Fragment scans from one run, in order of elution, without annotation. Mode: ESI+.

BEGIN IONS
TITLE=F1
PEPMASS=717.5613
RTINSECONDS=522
184.070 5
184.079 10
556.694 5
574.506 5
673.781 5
682.460 5
690.968 5
699.735 5
700.314 5
715.343 5
717.551 79
717.559 100
717.566 85
END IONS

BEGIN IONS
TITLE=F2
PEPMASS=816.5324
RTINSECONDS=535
758.560 13
758.587 21
816.534 100
END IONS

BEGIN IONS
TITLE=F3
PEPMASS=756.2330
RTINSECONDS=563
86.099 50
184.081 100
732.549 50
754.532 100
END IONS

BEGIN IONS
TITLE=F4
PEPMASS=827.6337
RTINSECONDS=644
768.613 8
769.557 25
769.565 33
769.585 100
769.593 62
769.605 54
769.612 37
769.620 21
827.626 90
827.638 95
END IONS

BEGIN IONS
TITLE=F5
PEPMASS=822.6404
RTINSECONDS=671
787.580 46
787.592 73
787.600 100
787.612 54
787.628 37
808.587 28
812.601 37
822.629 64
822.637 63
END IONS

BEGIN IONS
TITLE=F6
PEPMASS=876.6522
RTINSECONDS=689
786.580 26
786.588 29
786.595 45
786.603 35
818.571 19
818.588 49
818.604 100
818.620 60
818.636 40
876.649 84
876.657 99
END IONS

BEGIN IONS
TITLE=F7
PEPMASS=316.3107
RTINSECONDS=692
71.088 8
241.194 16
256.973 25
299.278 58
299.283 67
299.290 83
299.298 100
299.332 8
306.720 8
316.311 75
END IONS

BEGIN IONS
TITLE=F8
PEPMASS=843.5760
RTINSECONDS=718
171.156 8
785.614 16
843.568 84
843.585 100
END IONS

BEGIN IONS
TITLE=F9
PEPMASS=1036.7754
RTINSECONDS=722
644.327 10
795.625 10
993.630 10
1036.763 96
1036.772 100
1036.791 63
END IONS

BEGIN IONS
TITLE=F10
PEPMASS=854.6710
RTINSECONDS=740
796.605 46
796.613 60
796.621 76
796.633 54
796.641 33
796.653 24
854.659 100
854.667 58
854.675 46
END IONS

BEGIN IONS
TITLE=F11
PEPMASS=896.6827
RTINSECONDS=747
838.604 18
838.625 63
838.641 63
838.653 46
838.666 29
896.669 94
896.682 100
END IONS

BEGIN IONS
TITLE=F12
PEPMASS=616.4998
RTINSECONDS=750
84.085 5
102.125 5
170.126 5
377.807 5
419.010 5
510.917 5
512.944 5
553.138 5
556.406 5
556.439 5
572.265 5
616.503 100
END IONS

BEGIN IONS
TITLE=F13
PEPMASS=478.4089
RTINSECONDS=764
88.112 100
88.115 71
478.410 53
END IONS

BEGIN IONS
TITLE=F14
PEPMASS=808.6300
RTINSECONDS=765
105.119 2
641.502 5
808.620 100
808.628 71
808.636 100
END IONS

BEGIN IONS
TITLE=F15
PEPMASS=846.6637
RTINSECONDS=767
788.581 16
788.593 35
788.605 48
788.617 53
788.625 43
788.633 32
788.649 19
846.651 96
846.668 100
END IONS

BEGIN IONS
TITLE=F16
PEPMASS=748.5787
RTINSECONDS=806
124.013 6
580.830 6
607.541 23
607.554 23
748.575 100
END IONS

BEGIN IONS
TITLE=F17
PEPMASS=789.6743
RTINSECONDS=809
104.108 4
789.675 100
789.683 57
END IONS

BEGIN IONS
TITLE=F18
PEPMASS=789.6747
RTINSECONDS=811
789.473 12
789.564 17
789.588 78
789.596 50
789.608 100
789.616 92
789.636 72
789.648 76
789.660 60
789.668 73
789.676 92
789.692 55
789.699 37
789.707 16
789.803 8
789.898 8
END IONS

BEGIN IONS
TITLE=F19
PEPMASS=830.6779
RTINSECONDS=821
772.590 12
772.602 20
772.613 20
772.629 32
830.685 100
END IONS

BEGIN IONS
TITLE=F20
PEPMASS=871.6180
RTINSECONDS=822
184.073 4
813.665 12
871.609 100
871.630 96
END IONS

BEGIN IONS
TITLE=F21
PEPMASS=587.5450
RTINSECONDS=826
313.269 31
314.265 23
314.273 23
314.280 23
552.494 100
552.507 50
570.512 15
587.542 73
587.549 50
END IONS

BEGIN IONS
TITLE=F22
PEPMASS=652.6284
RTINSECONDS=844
58.946 5
59.063 11
455.291 5
493.428 5
521.327 5
594.187 5
617.504 5
621.312 5
634.610 11
652.629 100
END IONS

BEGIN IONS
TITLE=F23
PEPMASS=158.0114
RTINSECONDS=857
54.993 4
97.990 3
98.976 100
98.978 63
116.953 3
158.010 89
158.013 100
END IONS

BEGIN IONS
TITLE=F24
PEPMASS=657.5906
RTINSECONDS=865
102.125 4
657.586 100
657.593 55
END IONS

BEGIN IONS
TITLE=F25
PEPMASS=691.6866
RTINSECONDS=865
301.142 22
413.265 27
691.683 100
691.694 88
END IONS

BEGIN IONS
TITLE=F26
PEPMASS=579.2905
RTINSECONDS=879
301.137 100
579.282 53
579.292 47
579.299 37
END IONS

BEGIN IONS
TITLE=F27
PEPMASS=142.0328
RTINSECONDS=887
58.078 5
68.060 5
82.998 28
84.081 5
85.043 5
85.081 5
98.054 5
100.030 5
124.018 11
124.021 17
124.026 33
142.029 39
142.032 100
142.036 89
END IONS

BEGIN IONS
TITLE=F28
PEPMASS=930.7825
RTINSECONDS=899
930.573 7
930.642 10
930.664 17
930.702 15
930.724 18
930.737 28
930.754 33
930.763 49
930.776 67
930.789 100
930.797 67
930.806 48
END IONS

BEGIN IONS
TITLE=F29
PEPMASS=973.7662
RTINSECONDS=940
879.705 25
879.726 25
879.735 35
879.755 35
973.754 73
973.763 79
973.771 100
973.780 85
END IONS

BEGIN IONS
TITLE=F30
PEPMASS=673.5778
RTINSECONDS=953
89.061 5
673.572 100
673.583 94
END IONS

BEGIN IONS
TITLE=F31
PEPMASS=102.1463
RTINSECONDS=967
58.068 31
60.047 100
60.085 94
74.098 56
END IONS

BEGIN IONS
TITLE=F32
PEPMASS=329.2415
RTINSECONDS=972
98.984 22
174.990 22
174.994 28
176.990 28
250.999 28
252.988 28
252.997 39
329.245 100
END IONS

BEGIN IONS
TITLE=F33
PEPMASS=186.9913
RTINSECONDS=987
88.021 19
104.988 14
104.995 62
127.955 19
169.962 62
169.966 91
169.971 52
186.992 100
END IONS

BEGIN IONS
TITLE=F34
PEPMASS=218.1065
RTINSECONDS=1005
98.972 13
98.981 13
158.006 39
158.012 87
158.015 100
159.010 9
159.020 17
218.103 26
END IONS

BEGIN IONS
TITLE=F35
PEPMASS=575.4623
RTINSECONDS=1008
59.064 19
493.237 23
575.461 100
END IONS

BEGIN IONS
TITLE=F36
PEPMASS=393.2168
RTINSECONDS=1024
59.066 10
113.125 10
149.025 16
150.026 26
151.029 16
167.030 10
393.214 79
393.220 100
END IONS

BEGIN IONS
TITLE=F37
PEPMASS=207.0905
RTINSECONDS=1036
150.022 23
150.025 32
151.024 77
151.027 100
151.034 45
151.097 32
162.980 32
207.094 55
END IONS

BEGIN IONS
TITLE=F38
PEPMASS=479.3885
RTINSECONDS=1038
88.111 60
88.114 27
88.118 33
89.116 27
479.385 80
479.394 100
END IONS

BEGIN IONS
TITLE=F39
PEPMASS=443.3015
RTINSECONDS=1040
59.066 28
443.302 100
END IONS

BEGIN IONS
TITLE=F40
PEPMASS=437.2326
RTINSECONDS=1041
377.135 14
377.188 14
377.209 22
437.229 100
437.234 78
END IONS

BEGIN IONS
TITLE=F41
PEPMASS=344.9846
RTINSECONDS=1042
262.973 18
262.977 23
262.982 23
262.987 37
328.074 18
328.200 18
344.985 100
END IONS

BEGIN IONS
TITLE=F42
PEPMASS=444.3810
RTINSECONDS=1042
59.064 47
185.111 15
301.143 15
427.366 32
427.378 32
427.386 47
444.382 100
END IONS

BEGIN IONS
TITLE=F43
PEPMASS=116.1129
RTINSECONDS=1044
72.083 4
74.099 100
END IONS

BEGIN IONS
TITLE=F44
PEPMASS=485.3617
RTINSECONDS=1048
59.062 34
485.358 61
485.368 100
END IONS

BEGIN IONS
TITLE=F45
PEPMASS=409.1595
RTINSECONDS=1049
351.172 12
392.282 12
409.158 100
END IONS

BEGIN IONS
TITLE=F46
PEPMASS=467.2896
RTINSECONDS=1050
467.102 30
467.173 25
467.179 25
467.185 30
467.194 35
467.200 45
467.209 85
467.228 35
467.246 30
467.280 30
467.286 100
467.292 50
467.304 50
467.344 20
467.368 20
467.393 20
END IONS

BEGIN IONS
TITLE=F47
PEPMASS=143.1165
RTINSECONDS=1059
59.068 12
84.080 12
84.083 15
101.102 7
101.108 19
102.095 7
125.025 7
143.115 81
143.119 100
END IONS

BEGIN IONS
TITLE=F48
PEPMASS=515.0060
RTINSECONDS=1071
268.996 26
269.001 39
351.002 16
432.995 26
433.010 26
457.294 26
457.303 39
515.000 86
515.013 100
END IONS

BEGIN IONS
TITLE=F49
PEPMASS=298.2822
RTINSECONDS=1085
197.090 8
248.242 13
253.139 4
253.292 4
253.924 4
254.091 4
256.954 4
265.248 4
266.250 21
266.259 17
266.266 13
267.180 4
281.188 4
281.212 4
282.201 4
298.278 100
298.286 54
END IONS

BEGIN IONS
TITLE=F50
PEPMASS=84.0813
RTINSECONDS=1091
84.014 5
84.046 5
84.054 11
84.079 94
84.084 100
84.089 21
END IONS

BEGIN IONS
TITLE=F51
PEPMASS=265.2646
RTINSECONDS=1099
177.088 100
247.239 100
END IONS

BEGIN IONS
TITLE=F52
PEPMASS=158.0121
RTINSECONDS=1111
72.957 2
98.973 40
98.977 57
98.981 19
139.995 5
158.012 100
END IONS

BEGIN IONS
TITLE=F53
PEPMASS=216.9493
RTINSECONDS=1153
98.974 15
158.005 20
158.012 100
158.017 30
216.946 20
216.952 15
END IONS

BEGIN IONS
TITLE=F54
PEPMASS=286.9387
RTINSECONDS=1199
111.116 44
113.059 100
113.062 78
128.955 67
199.163 56
199.171 44
286.940 67
END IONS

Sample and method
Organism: Homo sapiens
Preparation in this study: Plasma lipid extraction; UPLC (ACQUITY H-Class) coupled to TripleTOF 5600 mass spectrometer.
Study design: Plasma lipidomics of women with cervical intraepithelial neoplasia grades 1 and 2/3, cervical cancer, and healthy controls. The study asks how plasma lipids change along progression from normal to precancer to cancer.
Sample: material: plasma
Data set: Comparable plasma lipid changes in patients with high-grade cervical intraepithelial neoplasia and patients with cervical cancer
